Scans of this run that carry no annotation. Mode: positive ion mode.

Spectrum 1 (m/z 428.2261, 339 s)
strong (>30%): 102.0665 124.0798 133.0854 155.0986 177.1122 250.1440 424.2079
medium (5-30%): 111.0720 134.0887 146.0936 199.1255 215.1067 221.1391 232.1331 251.1467 274.0713 390.1565 407.1814 408.1841 425.2109 426.2156 428.2318

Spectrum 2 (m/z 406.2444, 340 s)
strong (>30%): 137.0450
medium (5-30%): 100.1108 105.0323 133.0853 136.0600 139.0486 143.0854 150.0582 155.0699 155.0964 157.0650 170.0826 183.0806 185.1652 213.1613 229.0844 292.2063 326.2451 371.7768 385.2466 385.7469 404.2138

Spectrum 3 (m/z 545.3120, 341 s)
strong (>30%): 133.0851 213.1595 326.2433
medium (5-30%): 114.0913 120.0771 132.1007 133.1049 142.0843 177.1136 195.1227 214.1626 239.1463 243.1243 302.1989 327.2466 355.7878 421.2571 421.7542 492.7482 542.3895 543.3060
weak (<5%): 379.2431

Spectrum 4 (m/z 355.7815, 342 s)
strong (>30%): 100.1109 128.1063
medium (5-30%): 101.1144 114.0905 142.0857 156.1015 185.1642 199.1801 227.1767 244.2130 340.2597 354.2758 355.7864
weak (<5%): 129.1098 131.1286 213.1600 213.1960 241.1908 341.2626 343.2815

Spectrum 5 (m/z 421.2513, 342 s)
strong (>30%): 421.2560
medium (5-30%): 152.0561 250.1440 328.2162 328.7180 407.1812
weak (<5%): 148.0593 149.0228 159.0917 188.0701 205.0975 215.1070 229.0858 232.1322 251.1468 263.1714 271.1320 272.1755 298.6913 390.1530 391.7335 406.1964

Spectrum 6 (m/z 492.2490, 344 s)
strong (>30%): 492.2540
medium (5-30%): 133.0852 355.7847 481.2642
weak (<5%): 99.0433 111.0437 113.0572 122.0640 144.0771 155.0703 157.0625 166.0897 175.0970 177.1122 186.0876 213.1617 218.1121 285.1584 356.2827 388.2560 481.7673 489.7757

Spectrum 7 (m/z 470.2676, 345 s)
strong (>30%): 133.0850 144.0762 157.0645 166.0900 177.1127 188.1029 210.1161 260.0726 461.2673
medium (5-30%): 129.0725 129.1001 134.0259 134.0884 155.0985 158.0642 221.1404 232.1306 241.1360 254.1434 344.1952 461.7679 467.2510

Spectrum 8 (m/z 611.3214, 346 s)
strong (>30%): 133.0856 177.1127 611.3258
medium (5-30%): 99.0428 111.0436 113.0587 131.0689 134.0890 155.0704 175.0962 195.1225 199.0957 221.1385 239.1498 243.1225 283.1753 287.1488 331.1778 608.3179
weak (<5%): 178.1155 272.1539 327.2016

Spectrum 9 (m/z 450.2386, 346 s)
strong (>30%): 102.0662 124.0799 133.0851 177.1127 447.1733
medium (5-30%): 111.0717 131.0712 134.0891 146.0935 155.0983 168.1057 199.1260 221.1390 425.1917 429.1643 448.1770
weak (<5%): 117.0906 157.0641 178.1151 217.1324 302.1489 411.1530

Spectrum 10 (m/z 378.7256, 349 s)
strong (>30%): 285.6897 378.7295
medium (5-30%): 159.0912 188.0705 220.1426 229.1473 286.1925
weak (<5%): 95.0593 112.0852 115.0845 130.0663 146.0583 170.0925 195.1485 199.1314 205.0979 206.1478 233.1634 256.1650 282.1923 286.6945 300.2032

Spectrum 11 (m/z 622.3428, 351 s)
strong (>30%): 133.0844 157.0655 177.1125 335.1440 622.3477
medium (5-30%): 113.0591 131.0690 175.0972 217.1070 239.1488 287.1478 349.1848 350.1837 393.2144 425.1920 437.2361 479.2343 481.2619 525.2880 600.3273 618.3292 618.8327

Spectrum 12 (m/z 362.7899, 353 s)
strong (>30%): 100.1109 128.1063
medium (5-30%): 101.1142 114.0906 156.1016 199.1806 227.1774 241.1904 244.2127 354.2756 362.7937
weak (<5%): 129.1096 131.1286 157.1050 213.1955 355.2794 357.2967

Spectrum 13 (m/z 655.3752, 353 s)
strong (>30%): 133.0853 177.1122
medium (5-30%): 111.0432 113.0586 131.0694 134.0887 155.0698 175.0965 195.1228 199.0966 221.1383 239.1488 243.1222 283.1747 287.1491 327.2019 331.1750
weak (<5%): 95.0480 99.0430 137.0593 371.2275 375.2018

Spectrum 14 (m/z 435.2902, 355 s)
strong (>30%): 133.0851 143.1176 171.1130 435.2952
medium (5-30%): 101.0696 129.1008 130.0854 134.0263 144.1216 147.1119 177.1117 185.1651 213.1589 225.1604 242.1519 257.1612 258.1457 270.1807 275.1713 312.2281 388.2554 431.2523

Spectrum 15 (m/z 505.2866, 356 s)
strong (>30%): 133.0851 144.0765 166.0901 177.1128 188.1025 503.2665 503.5994
medium (5-30%): 103.0379 131.0709 134.0905 199.1254 210.1155 221.1385 232.1295 254.1418 276.1548 362.7950 363.2935 501.2606 501.5933 502.2726 505.2887

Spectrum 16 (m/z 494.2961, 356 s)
strong (>30%): 133.0856 155.0986 177.1118
medium (5-30%): 102.0666 124.0800 131.0711 134.0877 144.0767 146.0938 155.0687 173.0423 199.1245 201.0902 215.0702 221.1382 263.0331 265.1638 473.9144 479.2347 479.5733 481.2606 491.9061

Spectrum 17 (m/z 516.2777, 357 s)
strong (>30%): 133.0854 155.0984 177.1120
medium (5-30%): 102.0666 124.0801 131.0697 146.0934 199.1256 221.1386 243.1511 265.1637 516.2817
weak (<5%): 111.0716 117.0904 134.0882 168.1076 175.0974 178.1158

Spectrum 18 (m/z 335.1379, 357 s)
strong (>30%): 114.0907 129.0688 157.0639
medium (5-30%): 95.0590 104.0526 107.0475 115.0529 127.0551 128.0627 130.0648 134.0269 134.9565 142.0839 146.0817 155.0617 158.0676 173.0430 179.9626 213.1385 213.1591 258.1113 326.2558

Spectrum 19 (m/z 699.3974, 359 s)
strong (>30%): 133.0853 177.1120
medium (5-30%): 111.0430 131.0695 134.0889 155.0694 175.0965 221.1387 239.1492 283.1759 287.1491 327.2022 331.1748 696.3672
weak (<5%): 95.0479 113.0589 178.1154 195.1228 199.0962 243.1225 371.2274 375.2001

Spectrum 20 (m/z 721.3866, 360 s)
strong (>30%): 721.3895
medium (5-30%): 133.0854 177.1120
weak (<5%): 95.0484 111.0432 113.0591 131.0689 134.0891 137.0585 155.0699 221.1386 243.1219 283.1769 287.1487 327.2012 331.1742 437.2348 710.3987 710.8981 718.3822 718.9001 719.4014

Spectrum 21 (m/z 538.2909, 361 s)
strong (>30%): 133.0852 177.1124
medium (5-30%): 102.0662 124.0798 134.0892 146.0929 155.0985 199.1251 221.1378 243.1512 265.1652 538.2957
weak (<5%): 111.0723 117.0894 131.0698 157.0649 168.1069 175.0966 178.1144 190.1207 309.1884 536.2665

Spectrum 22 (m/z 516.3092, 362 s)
strong (>30%): 133.0855 177.1129
medium (5-30%): 111.0430 124.0807 128.0700 131.0690 137.0583 144.0779 166.0888 170.0817 199.1249 221.0909 221.1364 261.1316 305.1531 327.0836 349.1849 393.2086 437.2361 477.2018 481.2602 514.1678

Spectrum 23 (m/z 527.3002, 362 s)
strong (>30%): 133.0857 177.1122
medium (5-30%): 99.0429 111.0439 131.0699 137.0597 144.0772 155.0980 166.0903 188.1020 221.1396 305.1562 349.1830 393.2093 437.2356 481.2649 503.2645 508.9242 511.1757 514.2684 525.2903 525.6197

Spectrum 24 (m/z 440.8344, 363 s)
strong (>30%): 134.0267 213.1590 326.2447
medium (5-30%): 114.0894 115.0401 126.1002 133.0860 136.0618 147.0806 159.0764 172.0437 176.1036 185.1653 218.0465 227.1718 230.1175 306.1355 327.2485 334.7625 423.2616 439.1582 439.3288

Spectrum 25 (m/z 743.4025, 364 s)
strong (>30%): 133.0853 177.1120 743.4025
medium (5-30%): 131.0698 134.0887 221.1381 239.1489 283.1748
weak (<5%): 95.0481 113.0586 137.0586 155.0697 175.0954 195.1227 287.1491 327.2016 331.1751 371.2269 375.2017 732.4138 732.9150 740.9227

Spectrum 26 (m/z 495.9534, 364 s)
strong (>30%): 133.0853 177.1121
medium (5-30%): 113.0586 131.0692 134.0883 151.0952 155.0695 155.0979 175.0966 195.1228 221.1374 239.1494 283.1743 327.2016 371.2271 415.2537 495.9588
weak (<5%): 95.0478 111.0430 157.0856 287.1487 459.2793

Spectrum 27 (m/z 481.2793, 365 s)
strong (>30%): 133.0853 177.1122
medium (5-30%): 111.0429 113.0591 134.0886 151.0961 155.0702 155.0977 175.0960 195.1238 221.1385 239.1486 283.1747 285.1453 327.2023 371.2275 415.2528 459.2787 477.2728 477.7742 481.2830
weak (<5%): 124.0799

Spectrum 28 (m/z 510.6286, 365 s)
strong (>30%): 133.0853 177.1125
medium (5-30%): 111.0430 113.0588 131.0700 134.0890 155.0693 155.0984 175.0961 221.1384 239.1496 243.1223 283.1754 327.2024 371.2275 415.2560
weak (<5%): 99.0425 102.0665 124.0794 195.1236 287.1474 459.2810

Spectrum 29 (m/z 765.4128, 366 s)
strong (>30%): 133.0854 765.4153
medium (5-30%): 177.1124
weak (<5%): 95.0479 111.0429 113.0584 131.0696 134.0890 155.0698 175.0969 221.1392 243.1222 283.1745 287.1485 327.2011 331.1755 371.2274 754.4235 754.9244 762.4064 762.9340 763.4373

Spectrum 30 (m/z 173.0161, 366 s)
strong (>30%): 98.9829 115.0535 117.0697
medium (5-30%): 97.9913 99.9907 103.0520 106.9984 107.9979 114.0898 116.0029 116.0579 118.0724 126.0313 128.0602 129.0685 130.0103 131.0863 152.0608 153.0659
weak (<5%): 119.1259 127.0562 128.1018

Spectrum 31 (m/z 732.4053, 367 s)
strong (>30%): 133.0853 335.7482
medium (5-30%): 175.0964 177.1125 221.1377 261.1296 318.1729 327.2034 331.1743 336.2483 349.1822 353.1884 404.2534 404.7551 437.2362 463.2546 481.2645 525.2889 569.3220 670.4877 728.9058 732.4130

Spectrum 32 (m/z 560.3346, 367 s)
strong (>30%): 133.0850 177.1123
medium (5-30%): 102.0661 113.0598 124.0796 131.0702 155.0976 157.0649 166.0888 221.1385 243.1512 326.2458 349.1829 393.2109 404.2500 404.7536 437.2342 481.2597 525.2852 554.6442 554.9725 558.2924

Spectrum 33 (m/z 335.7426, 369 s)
strong (>30%): 130.0854 147.1122 171.1491 185.1651 199.1440 213.1595 260.1967
medium (5-30%): 129.1015 172.1529 186.1684 214.1628 242.1862 259.1439 261.1997 312.2285
weak (<5%): 131.0862 148.1159 159.0805 200.1477 313.2310 326.2453 335.7469

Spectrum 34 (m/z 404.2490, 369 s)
strong (>30%): 100.1107 102.0659 124.0803 133.0854 142.0856 404.2528
medium (5-30%): 114.0903 128.1069 134.0259 146.0923 155.0980 156.1012 177.1117 185.1639 199.1441 199.1805 213.1596 227.1747 311.2128 313.2289 326.2442 340.2597

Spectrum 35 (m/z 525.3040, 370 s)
strong (>30%): 133.0852 177.1123
medium (5-30%): 113.0584 131.0693 134.0888 155.0697 175.0961 195.1221 221.1382 239.1488 283.1747 327.2019 371.2278 415.2539 459.2794 525.3101
weak (<5%): 111.0432 124.0798 155.0983 199.1248 243.1221 287.1490

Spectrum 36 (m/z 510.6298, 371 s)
strong (>30%): 133.0852 177.1125
medium (5-30%): 99.0421 102.0664 113.0591 131.0695 134.0899 155.0983 157.0858 175.0973 195.1227 199.1252 221.1382 239.1482 265.1656 283.1751 327.2011 371.2264 415.2519 459.2803 503.3089
weak (<5%): 135.0717

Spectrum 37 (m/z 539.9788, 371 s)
strong (>30%): 133.0853 177.1123
medium (5-30%): 113.0588 131.0696 134.0892 175.0968 195.1222 221.1388 239.1492 283.1749 327.2017 371.2274 459.2815 539.9813
weak (<5%): 95.0480 102.0663 111.0431 135.0718 151.0961 155.0990 265.1648 415.2541

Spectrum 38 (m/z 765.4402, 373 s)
strong (>30%): 133.0850 177.1113 343.1630
medium (5-30%): 131.0708 178.1140 195.1244 221.1348 283.1761 285.0784 326.1473 327.1948 335.7455 344.1659 368.1501 371.2252 415.2495 761.4144
weak (<5%): 95.0481 134.0892 419.2298 463.2505 659.3281

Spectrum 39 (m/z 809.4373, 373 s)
strong (>30%): 133.0856 177.1119 809.4420
medium (5-30%): 95.0476 131.0692 134.0887 155.0699 175.0966 178.1158 221.1381 283.1766 287.1470 327.2013 371.2282 375.2030 415.2545 419.2300 807.4648
weak (<5%): 113.0599 265.1633 309.1904 806.9565

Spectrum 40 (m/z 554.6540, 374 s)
strong (>30%): 133.0853 177.1120
medium (5-30%): 113.0588 131.0696 195.1231 221.1385 239.1483 283.1752 327.2017 371.2284 415.2541 459.2779 554.6574
weak (<5%): 95.0476 102.0658 134.0896 155.0698 155.0988 175.0961 178.1154 287.1489 503.3048

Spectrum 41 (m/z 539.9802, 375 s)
strong (>30%): 133.0853 177.1118
medium (5-30%): 113.0593 131.0695 134.0885 175.0966 221.1385 239.1497 283.1745 327.2014 371.2269 415.2534 459.2793 539.9843
weak (<5%): 124.0792 135.0723 151.0967 155.0989 195.1230 265.1654 419.2284 503.3068

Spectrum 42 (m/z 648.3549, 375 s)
strong (>30%): 133.0850 648.3609
medium (5-30%): 102.0661 124.0797 144.0770 146.0934 155.0986 166.0891 177.1117 199.1250 210.1160 221.1384 645.8837 646.3875
weak (<5%): 117.0905 131.0696 134.0880 175.0957 188.1030 243.1515 265.1635 326.2089

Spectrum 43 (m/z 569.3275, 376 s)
strong (>30%): 133.0854 177.1120
medium (5-30%): 113.0587 131.0690 155.0988 175.0968 195.1226 221.1378 283.1750 326.2438 439.3283 569.3212
weak (<5%): 111.0429 134.0888 144.0762 155.0706 157.0858 239.1501 265.1645 327.2006 371.2279 459.2800

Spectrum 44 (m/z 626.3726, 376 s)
strong (>30%): 133.0856 177.1121
medium (5-30%): 102.0661 124.0797 131.0698 146.0939 155.0984 178.1142 199.1254 221.1387 243.1521 265.1641 576.6461 576.9781 577.3080 581.9684 605.9851 624.3322
weak (<5%): 144.0737 577.6470 582.2976 606.3253

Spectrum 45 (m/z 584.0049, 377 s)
strong (>30%): 133.0853 177.1123
medium (5-30%): 131.0701 134.0883 155.0989 175.0975 221.1378 287.1461 303.0989 327.2030 371.2264 525.2860 581.9713 582.3345
weak (<5%): 144.0762 166.0891 239.1479 243.1218 283.1738 349.1838 459.2790 580.2944

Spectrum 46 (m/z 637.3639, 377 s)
strong (>30%): 133.0850 177.1121 635.3453 635.6801
medium (5-30%): 131.0700 144.0761 166.0902 188.1026 210.1163 221.1375 254.1404 589.6503 591.3178 591.6533 591.9844 596.6393 625.9932 633.3392 633.6766 634.0027 634.3372 634.6639

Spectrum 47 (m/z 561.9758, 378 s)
strong (>30%): 133.0853 177.1125 561.9730
medium (5-30%): 113.0590 134.0893 144.0777 179.0990 221.1379 239.1488 265.1635 286.1417 371.2277 393.2109 422.2550 422.7526 425.1884 426.2487 481.2604 525.2888 558.2979 559.9685 560.3153

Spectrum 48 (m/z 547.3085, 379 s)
strong (>30%): 133.0854 544.3708
medium (5-30%): 100.1113 144.0730 177.1128 201.1209 217.1554 221.1369 227.1748 286.1411 310.2118 311.2152 328.2242 333.1631 344.2539 399.2965 427.2896 445.2976 526.3599 545.2993 545.3732 547.3027

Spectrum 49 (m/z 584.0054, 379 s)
strong (>30%): 133.0854 177.1120
medium (5-30%): 131.0700 134.0895 155.0978 175.0965 221.1384 239.1489 283.1762 303.0996 327.2010 371.2280 584.0094
weak (<5%): 102.0663 113.0581 178.1154 195.1225 265.1645 331.1759 415.2538 459.2800 503.3047

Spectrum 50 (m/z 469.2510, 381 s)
strong (>30%): 133.0852 177.1126 449.1921 469.2554
medium (5-30%): 102.0662 124.0795 144.0767 155.0987 166.0897 188.1025 210.1163 215.1066 221.1384 232.1309 250.1429 371.1594 372.1579 390.1562 448.2083 450.1957 466.2195 467.2482

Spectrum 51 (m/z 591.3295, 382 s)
strong (>30%): 133.0853 177.1123 303.1004 591.3207
medium (5-30%): 131.0691 144.0762 155.0683 155.0975 166.0892 175.0967 210.1138 221.1391 271.1326 305.1578 311.1276 393.2082 415.2524 525.2891 569.3162 583.9943 589.3144 589.6596

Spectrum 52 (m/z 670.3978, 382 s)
strong (>30%): 133.0855 177.1111 430.1469
medium (5-30%): 102.0659 117.0896 124.0808 155.0986 175.0972 185.1655 199.1249 213.1591 221.1394 243.1512 246.1717 260.0737 265.1646 279.1676 287.1793 378.2375 379.2442 380.2433 650.0191

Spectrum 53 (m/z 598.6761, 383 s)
strong (>30%): 133.0852 311.1252
medium (5-30%): 177.1120 221.1383 312.1287
weak (<5%): 111.0431 113.0585 131.0699 134.0886 155.0992 157.0849 175.0964 178.1161 239.1486 265.1660 283.1746 310.1518 327.2020 329.1339 371.2267 415.2538 503.3047

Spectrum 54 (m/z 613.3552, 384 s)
strong (>30%): 133.0854 177.1121
medium (5-30%): 95.0477 131.0697 134.0880 175.0960 195.1227 199.1232 221.1382 239.1492 283.1757 326.1733 327.2032 371.2281 613.3521
weak (<5%): 113.0586 155.0699 155.0984 219.1240 265.1647 309.1924 525.2865

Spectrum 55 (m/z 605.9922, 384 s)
strong (>30%): 133.0857 177.1115
medium (5-30%): 134.0905 144.0765 166.0906 175.0960 221.1378 239.1484 271.1335 283.1755 298.1693 311.1258 312.1299 313.1339 327.2010 344.0663 349.1837 408.1645 481.2634 525.2879 602.3188 605.9976

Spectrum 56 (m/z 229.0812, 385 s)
strong (>30%): 105.0323
medium (5-30%): 95.0471 106.0367 111.0672 115.0533 123.0439 127.0540 128.0618 129.0684 137.0217 153.0681 155.0426 155.0859 157.0637 164.0494 165.0700 173.0547 182.0607 183.0809
weak (<5%): 126.0219 141.0693 154.0759

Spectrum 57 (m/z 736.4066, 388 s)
strong (>30%): 133.0852 177.1116 736.4132
medium (5-30%): 102.0650 113.0587 117.0900 124.0792 146.0946 155.0993 166.0895 199.1269 221.1384 243.1516 265.1655 309.1896
weak (<5%): 131.0705 134.0883 168.1071 175.0954 232.1263 326.1719 734.4408

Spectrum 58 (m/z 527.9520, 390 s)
strong (>30%): 527.9570
medium (5-30%): 133.0854 144.0765 166.0903 177.1122 188.1031 525.9529 526.2956
weak (<5%): 102.0664 124.0794 146.0932 155.0986 210.1174 221.1179 221.1369 232.1297 254.1428 276.1555 355.9707 520.6297 520.9645 521.2969

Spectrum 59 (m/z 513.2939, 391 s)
strong (>30%): 133.0855 144.0763 166.0900 177.1124 188.1028
medium (5-30%): 102.0666 124.0797 134.0881 146.0936 155.0983 168.1063 178.1154 199.1250 210.1165 221.1384 232.1297 243.1500 254.1422 257.8167 265.1655 276.1563 287.1692

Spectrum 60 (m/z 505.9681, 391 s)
strong (>30%): 102.0665 124.0798 133.0852 155.0984 177.1122 199.1249
medium (5-30%): 131.0693 146.0934 168.1066 221.1386 243.1515 265.1649
weak (<5%): 111.0716 117.0906 134.0892 166.0904 175.0972 178.1158 190.1202 222.1419 287.1763 309.1903

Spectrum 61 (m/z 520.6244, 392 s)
strong (>30%): 102.0663 124.0798 133.0852 155.0985 177.1119
medium (5-30%): 134.0882 144.0763 146.0937 166.0899 168.1067 188.1036 190.1201 199.1254 210.1166 221.1383 243.1512 254.1422 265.1648 520.6296
weak (<5%): 111.0718 117.0899 232.1295

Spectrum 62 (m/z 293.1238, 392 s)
strong (>30%): 104.0519 107.0482 130.0638 131.0726 133.0314 160.0754 187.0875 199.0876 215.0813 293.1281
medium (5-30%): 105.0694 115.0534 118.0658 119.0847 129.0688 131.0484 133.0630 144.0810 146.0588 146.0960 147.0787 150.0581

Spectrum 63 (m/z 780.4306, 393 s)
strong (>30%): 133.0856 177.1122 780.4366
medium (5-30%): 102.0663 117.0897 124.0794 131.0696 134.0879 144.0757 146.0924 155.0983 168.1059 199.1238 219.1222 221.1393 243.1511 265.1649 309.1906 315.2055 319.2049 489.1845 490.1863

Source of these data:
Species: Photorhabdus or Xenorhabdus
Instrument: impact
Preparation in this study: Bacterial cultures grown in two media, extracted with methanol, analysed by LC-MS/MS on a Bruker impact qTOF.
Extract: methanol
Material: bacterial culture extract
Method: Bruker impact qTOF LC-MS/MS
Study: PhotoXeno Thai screen
Repository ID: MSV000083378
